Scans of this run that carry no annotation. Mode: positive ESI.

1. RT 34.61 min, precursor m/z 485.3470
m/z | rel. int.
--- | ---
240.1524 | 200
267.1760 | 1000
268.1802 | 158
269.1723 | 33
316.1510 | 42
317.1591 | 275
318.1621 | 43
319.1549 | 32
441.2997 | 88
442.3030 | 65
482.3917 | 230
483.3683 | 71
483.3912 | 46
485.3463 | 89

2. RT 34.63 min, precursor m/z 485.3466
m/z | rel. int.
--- | ---
240.1521 | 219
241.1593 | 35
267.1763 | 1000
268.1799 | 186
269.1754 | 39
317.1591 | 228
318.1631 | 51
319.1542 | 39
441.2985 | 80
442.3019 | 59
482.3907 | 288
483.3658 | 39
483.3932 | 67
485.3473 | 90

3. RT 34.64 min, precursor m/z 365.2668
m/z | rel. int.
--- | ---
159.0448 | 71
209.1148 | 227
210.1181 | 46
223.1308 | 81
277.1410 | 63
278.1451 | 36
291.1581 | 105
305.1720 | 38
323.2548 | 34
327.2339 | 1000
328.2350 | 112
347.2181 | 45
363.2708 | 42
365.2653 | 105

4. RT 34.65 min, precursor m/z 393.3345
m/z | rel. int.
--- | ---
190.1601 | 20
229.1981 | 70
247.2261 | 18
263.2032 | 70
305.2517 | 19
309.1302 | 38
327.2341 | 94
349.1635 | 28
351.1783 | 314
352.1815 | 77
353.1770 | 131
354.1805 | 47
391.3024 | 42
393.3344 | 1000

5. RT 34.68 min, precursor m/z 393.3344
m/z | rel. int.
--- | ---
190.1606 | 11
229.1989 | 36
246.2236 | 17
263.2053 | 27
309.1331 | 42
327.2337 | 63
349.1629 | 11
351.1788 | 175
352.1811 | 29
352.3016 | 17
353.1773 | 87
354.1804 | 14
391.3018 | 17
393.3352 | 1000

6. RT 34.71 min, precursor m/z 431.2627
m/z | rel. int.
--- | ---
81.0311 | 13
140.0813 | 28
197.1155 | 66
202.0647 | 13
203.0719 | 36
213.0929 | 54
238.2544 | 24
262.0674 | 51
263.0751 | 186
264.0779 | 23
265.0719 | 12
389.2855 | 17
429.3218 | 17
431.2635 | 1000

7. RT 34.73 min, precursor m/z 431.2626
m/z | rel. int.
--- | ---
81.0312 | 21
140.0812 | 40
169.0833 | 10
185.0609 | 17
197.1152 | 60
203.0720 | 29
213.0927 | 58
238.2542 | 28
262.0683 | 47
263.0752 | 167
264.0795 | 21
265.0712 | 14
429.3198 | 16
431.2635 | 1000

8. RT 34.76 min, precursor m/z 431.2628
m/z | rel. int.
--- | ---
81.0313 | 21
140.0812 | 37
185.0613 | 16
197.1154 | 59
203.0715 | 33
213.0924 | 63
238.2532 | 26
262.0668 | 59
263.0756 | 167
264.0774 | 20
265.0711 | 15
389.2871 | 15
429.3192 | 23
431.2633 | 1000

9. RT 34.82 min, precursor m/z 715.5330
m/z | rel. int.
--- | ---
352.3017 | 8
411.3458 | 23
412.3486 | 7
553.2858 | 6
645.4894 | 5
715.5347 | 1000

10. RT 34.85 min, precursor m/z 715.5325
m/z | rel. int.
--- | ---
117.0916 | 5
189.1492 | 6
352.3005 | 6
411.3457 | 6
715.5344 | 1000

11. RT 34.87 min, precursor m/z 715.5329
m/z | rel. int.
--- | ---
117.0909 | 5
189.1487 | 7
715.5347 | 1000

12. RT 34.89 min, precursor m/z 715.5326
m/z | rel. int.
--- | ---
189.1491 | 8
715.5345 | 1000

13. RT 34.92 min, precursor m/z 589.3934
m/z | rel. int.
--- | ---
371.2236 | 195
372.2272 | 49
380.4267 | 22
420.1988 | 128
421.2064 | 1000
422.2098 | 203
423.2050 | 95
514.5002 | 182
515.5028 | 69
589.3948 | 751

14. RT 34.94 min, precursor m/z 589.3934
m/z | rel. int.
--- | ---
256.1470 | 20
371.2236 | 205
372.2272 | 39
420.1985 | 136
421.2066 | 1000
422.2097 | 232
423.2036 | 100
514.4998 | 139
515.5034 | 51
589.3949 | 791

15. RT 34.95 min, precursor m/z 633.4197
m/z | rel. int.
--- | ---
256.1478 | 24
371.2236 | 23
387.2180 | 21
415.2505 | 311
416.2535 | 73
417.2523 | 25
464.2248 | 136
465.2325 | 1000
466.2358 | 241
467.2317 | 104
633.4213 | 877

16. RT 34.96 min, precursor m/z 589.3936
m/z | rel. int.
--- | ---
256.1481 | 22
371.2239 | 197
372.2272 | 43
420.1987 | 133
421.2064 | 1000
422.2097 | 217
423.2039 | 100
514.4991 | 83
515.5032 | 33
589.3948 | 878

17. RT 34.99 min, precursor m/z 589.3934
m/z | rel. int.
--- | ---
371.2236 | 205
372.2267 | 42
420.1985 | 134
421.2064 | 1000
422.2094 | 203
423.2039 | 101
514.4998 | 61
515.5028 | 25
589.3947 | 896

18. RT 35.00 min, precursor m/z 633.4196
m/z | rel. int.
--- | ---
256.1471 | 24
371.2237 | 25
415.2501 | 338
416.2536 | 71
464.2251 | 132
465.2328 | 989
466.2355 | 237
467.2317 | 106
468.2321 | 24
633.4213 | 1000

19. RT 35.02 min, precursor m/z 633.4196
m/z | rel. int.
--- | ---
101.0709 | 21
371.2241 | 24
415.2499 | 315
416.2531 | 74
464.2250 | 137
465.2327 | 969
466.2359 | 246
467.2312 | 96
633.4211 | 1000

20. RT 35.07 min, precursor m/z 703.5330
m/z | rel. int.
--- | ---
89.0600 | 6
189.1487 | 6
633.4217 | 7
701.5195 | 10
703.5346 | 1000

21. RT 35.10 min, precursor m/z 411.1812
m/z | rel. int.
--- | ---
200.9471 | 51
214.9622 | 77
229.1992 | 190
231.1168 | 150
233.1157 | 65
242.9945 | 69
244.9921 | 49
263.0900 | 69
296.0690 | 75
297.0769 | 79
369.1347 | 476
370.1384 | 70
371.1338 | 227
411.1822 | 1000

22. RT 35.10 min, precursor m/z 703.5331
m/z | rel. int.
--- | ---
89.0598 | 6
633.4208 | 5
701.5176 | 12
703.5349 | 1000

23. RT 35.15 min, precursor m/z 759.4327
m/z | rel. int.
--- | ---
411.1820 | 1000
412.1853 | 249
413.1801 | 565
414.1833 | 118
415.1776 | 42

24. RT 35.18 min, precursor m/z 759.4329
m/z | rel. int.
--- | ---
411.1819 | 1000
412.1853 | 241
413.1801 | 546
414.1834 | 117
415.1776 | 41

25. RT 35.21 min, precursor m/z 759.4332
m/z | rel. int.
--- | ---
302.9430 | 21
411.1820 | 1000
412.1853 | 239
413.1801 | 534
414.1833 | 109
415.1779 | 41

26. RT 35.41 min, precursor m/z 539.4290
m/z | rel. int.
--- | ---
327.1979 | 16
376.1717 | 25
377.1795 | 136
382.4416 | 7
383.1792 | 11
394.9706 | 5
499.3048 | 13
536.5178 | 14
536.6158 | 6
537.5215 | 11
537.6200 | 6
539.4296 | 1000

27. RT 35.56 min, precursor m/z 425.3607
m/z | rel. int.
--- | ---
182.0845 | 5
227.0644 | 117
228.0677 | 17
241.0804 | 27
256.1039 | 11
257.1105 | 12
320.2385 | 11
381.2382 | 7
382.2451 | 35
383.2495 | 13
425.3613 | 1000

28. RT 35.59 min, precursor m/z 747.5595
m/z | rel. int.
--- | ---
89.0599 | 11
117.0922 | 6
199.9672 | 8
327.2343 | 8
355.2641 | 6
388.2999 | 7
615.4810 | 12
745.5422 | 7
747.5613 | 1000

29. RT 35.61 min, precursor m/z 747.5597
m/z | rel. int.
--- | ---
71.0857 | 6
117.0901 | 7
199.9655 | 7
615.4803 | 9
747.5618 | 1000

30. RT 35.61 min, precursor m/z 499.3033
m/z | rel. int.
--- | ---
101.0711 | 245
172.1174 | 136
204.0878 | 88
290.2484 | 88
301.9976 | 81
320.0059 | 225
373.1645 | 206
455.3134 | 90
496.4072 | 1000
496.4884 | 233
497.3851 | 67
497.4104 | 303
497.4917 | 182
499.3019 | 224

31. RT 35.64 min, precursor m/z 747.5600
m/z | rel. int.
--- | ---
81.0311 | 5
89.0598 | 8
103.0763 | 6
117.0915 | 8
199.9660 | 8
355.2634 | 5
745.5431 | 6
747.5610 | 1000

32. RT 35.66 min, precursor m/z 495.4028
m/z | rel. int.
--- | ---
101.0714 | 16
172.1162 | 19
203.0174 | 20
204.0880 | 16
268.9775 | 371
269.9798 | 51
270.9733 | 82
299.9970 | 16
318.0087 | 34
320.0064 | 24
381.1039 | 74
383.0989 | 22
455.3164 | 18
495.4035 | 1000

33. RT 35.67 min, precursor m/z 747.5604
m/z | rel. int.
--- | ---
99.0805 | 8
101.0714 | 10
117.0921 | 8
199.9671 | 8
327.2326 | 6
355.2651 | 6
371.2575 | 6
745.5462 | 6
747.5613 | 1000

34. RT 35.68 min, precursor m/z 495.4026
m/z | rel. int.
--- | ---
172.1159 | 28
203.0173 | 25
204.0877 | 11
268.9778 | 288
269.9800 | 43
270.9735 | 79
299.9980 | 14
318.0088 | 37
320.0059 | 24
381.1033 | 53
382.1058 | 14
383.1002 | 18
455.3151 | 14
495.4035 | 1000

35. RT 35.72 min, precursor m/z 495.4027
m/z | rel. int.
--- | ---
172.1154 | 31
203.0179 | 15
204.0882 | 18
268.9774 | 232
269.9793 | 28
270.9734 | 58
299.9969 | 12
301.9953 | 13
318.0086 | 46
320.0063 | 31
373.1642 | 13
381.1034 | 43
455.3141 | 11
495.4034 | 1000

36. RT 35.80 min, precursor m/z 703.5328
m/z | rel. int.
--- | ---
89.0597 | 7
90.9767 | 8
101.0714 | 6
158.9642 | 7
226.9516 | 11
487.3080 | 6
499.3063 | 7
537.2897 | 13
571.4554 | 9
703.5354 | 1000

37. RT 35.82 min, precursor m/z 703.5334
m/z | rel. int.
--- | ---
89.0593 | 7
90.9767 | 9
158.9636 | 8
226.9527 | 7
487.3058 | 7
499.3040 | 6
537.2908 | 10
571.4546 | 8
703.5347 | 1000

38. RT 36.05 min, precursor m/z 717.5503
m/z | rel. int.
--- | ---
89.0589 | 9
291.2321 | 9
324.3284 | 28
381.3214 | 5
394.3456 | 11
715.5362 | 9
717.5505 | 1000

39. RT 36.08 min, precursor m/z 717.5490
m/z | rel. int.
--- | ---
89.0599 | 5
206.1910 | 5
324.3260 | 9
394.3487 | 13
395.3526 | 6
715.5360 | 8
717.5506 | 1000

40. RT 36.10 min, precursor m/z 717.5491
m/z | rel. int.
--- | ---
89.0604 | 7
324.3271 | 5
394.3477 | 16
717.5504 | 1000

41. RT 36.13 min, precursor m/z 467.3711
m/z | rel. int.
--- | ---
299.2207 | 12
308.2383 | 7
430.3099 | 68
431.3138 | 10
467.3719 | 1000

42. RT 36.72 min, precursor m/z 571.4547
m/z | rel. int.
--- | ---
89.0601 | 14
101.0714 | 9
187.0405 | 18
236.0152 | 18
237.0232 | 102
240.1529 | 29
313.2357 | 11
355.2287 | 85
356.2324 | 18
404.2039 | 66
405.2116 | 397
406.2145 | 80
407.2093 | 26
571.4562 | 1000

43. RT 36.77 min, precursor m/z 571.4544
m/z | rel. int.
--- | ---
89.0600 | 13
101.0713 | 13
187.0402 | 15
236.0161 | 14
237.0232 | 78
240.1526 | 22
355.2290 | 69
356.2314 | 13
357.2630 | 13
404.2042 | 54
405.2115 | 310
406.2148 | 63
407.2086 | 24
571.4561 | 1000

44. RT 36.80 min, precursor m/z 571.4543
m/z | rel. int.
--- | ---
89.0599 | 15
187.0403 | 18
236.0154 | 16
237.0231 | 96
240.1519 | 20
343.2462 | 14
355.2290 | 70
356.2321 | 14
357.2617 | 13
404.2038 | 57
405.2114 | 328
406.2147 | 74
407.2078 | 21
571.4557 | 1000

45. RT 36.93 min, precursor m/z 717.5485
m/z | rel. int.
--- | ---
89.0599 | 6
115.0872 | 7
327.2339 | 8
401.2877 | 5
585.4725 | 13
717.5504 | 1000

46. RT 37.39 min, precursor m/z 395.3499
m/z | rel. int.
--- | ---
69.0701 | 5
71.0856 | 6
83.0853 | 8
85.1012 | 10
97.1018 | 6
111.1172 | 5
214.2165 | 15
322.2541 | 7
323.2624 | 6
327.2314 | 5
353.1754 | 9
393.3193 | 13
395.3509 | 1000

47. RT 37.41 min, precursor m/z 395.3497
m/z | rel. int.
--- | ---
71.0857 | 6
83.0864 | 7
85.1015 | 6
214.2178 | 16
322.2540 | 5
353.1768 | 5
393.3197 | 10
395.3507 | 1000

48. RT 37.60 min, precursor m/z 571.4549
m/z | rel. int.
--- | ---
89.0599 | 5
187.0399 | 12
236.0154 | 12
237.0235 | 52
239.0185 | 6
240.1527 | 15
355.2289 | 54
356.2321 | 12
404.2042 | 42
405.2114 | 255
406.2145 | 48
407.2085 | 19
571.4560 | 1000

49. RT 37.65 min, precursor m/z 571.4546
m/z | rel. int.
--- | ---
89.0598 | 7
101.0713 | 11
187.0408 | 9
236.0150 | 10
237.0233 | 54
240.1518 | 15
355.2285 | 43
356.2325 | 10
392.9771 | 5
404.2045 | 39
405.2116 | 220
406.2145 | 46
407.2097 | 14
571.4561 | 1000

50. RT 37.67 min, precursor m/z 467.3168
m/z | rel. int.
--- | ---
71.0858 | 23
101.0711 | 114
425.2840 | 24
427.3006 | 55
429.3187 | 84
430.3205 | 22
431.3320 | 23
464.4253 | 24
465.3350 | 21
465.3929 | 1000
467.3177 | 617

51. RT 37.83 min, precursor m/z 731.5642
m/z | rel. int.
--- | ---
599.4318 | 5
731.5662 | 1000

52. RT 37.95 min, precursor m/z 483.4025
m/z | rel. int.
--- | ---
98.9875 | 9
240.1523 | 26
241.1580 | 5
267.1761 | 124
268.1795 | 19
316.1516 | 7
317.1588 | 201
318.1621 | 31
319.1554 | 14
447.3457 | 31
483.4032 | 1000

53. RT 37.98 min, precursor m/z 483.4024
m/z | rel. int.
--- | ---
98.9879 | 7
148.9716 | 5
240.1523 | 19
267.1761 | 109
268.1797 | 16
317.1588 | 174
318.1620 | 25
319.1552 | 12
443.3327 | 6
447.3459 | 30
483.4032 | 1000

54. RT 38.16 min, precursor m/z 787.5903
m/z | rel. int.
--- | ---
73.0648 | 12
103.0753 | 5
117.0916 | 14
189.1489 | 17
190.1532 | 7
226.9520 | 7
396.4229 | 7
407.3344 | 5
447.3447 | 7
485.3474 | 7
787.5923 | 1000

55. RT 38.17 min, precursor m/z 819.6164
m/z | rel. int.
--- | ---
81.0308 | 11
87.0442 | 14
89.0600 | 23
99.0808 | 12
103.0758 | 16
117.0913 | 24
161.1174 | 15
189.1490 | 21
439.3771 | 23
447.3469 | 13
687.5394 | 24
688.5430 | 13
709.4735 | 12
819.6193 | 1000

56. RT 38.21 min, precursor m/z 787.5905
m/z | rel. int.
--- | ---
73.0645 | 12
117.0915 | 13
189.1491 | 14
190.1524 | 7
787.5926 | 1000

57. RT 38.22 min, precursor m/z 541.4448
m/z | rel. int.
--- | ---
101.0713 | 7
115.0869 | 8
224.8323 | 10
242.8431 | 11
313.2369 | 9
357.2622 | 245
358.2650 | 49
359.2688 | 7
371.2251 | 9
471.3437 | 7
538.5344 | 12
539.4077 | 19
539.5394 | 10
541.4454 | 1000

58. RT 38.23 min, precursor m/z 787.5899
m/z | rel. int.
--- | ---
73.0653 | 13
117.0913 | 10
189.1492 | 17
190.1523 | 9
787.5924 | 1000

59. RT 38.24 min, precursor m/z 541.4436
m/z | rel. int.
--- | ---
101.0715 | 12
115.0872 | 10
224.8325 | 10
242.8439 | 7
313.2351 | 10
343.2448 | 7
357.2621 | 235
358.2658 | 49
371.2248 | 7
538.5352 | 7
539.4069 | 24
539.4648 | 6
539.5423 | 8
541.4451 | 1000

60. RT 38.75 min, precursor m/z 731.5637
m/z | rel. int.
--- | ---
89.0602 | 8
117.0918 | 6
368.3894 | 17
371.3343 | 6
419.3354 | 10
421.3505 | 11
422.3787 | 6
423.3668 | 6
447.2951 | 5
599.4872 | 15
600.4909 | 5
667.4924 | 8
731.5662 | 1000

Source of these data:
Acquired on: maXis
Preparation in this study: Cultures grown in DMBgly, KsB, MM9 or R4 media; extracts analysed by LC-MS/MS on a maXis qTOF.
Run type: medium control
Medium: DMBgly
Data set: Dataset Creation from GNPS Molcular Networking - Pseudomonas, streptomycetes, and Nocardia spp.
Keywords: paired omics, Pseudomonas, Nocardia, Streptomycetes
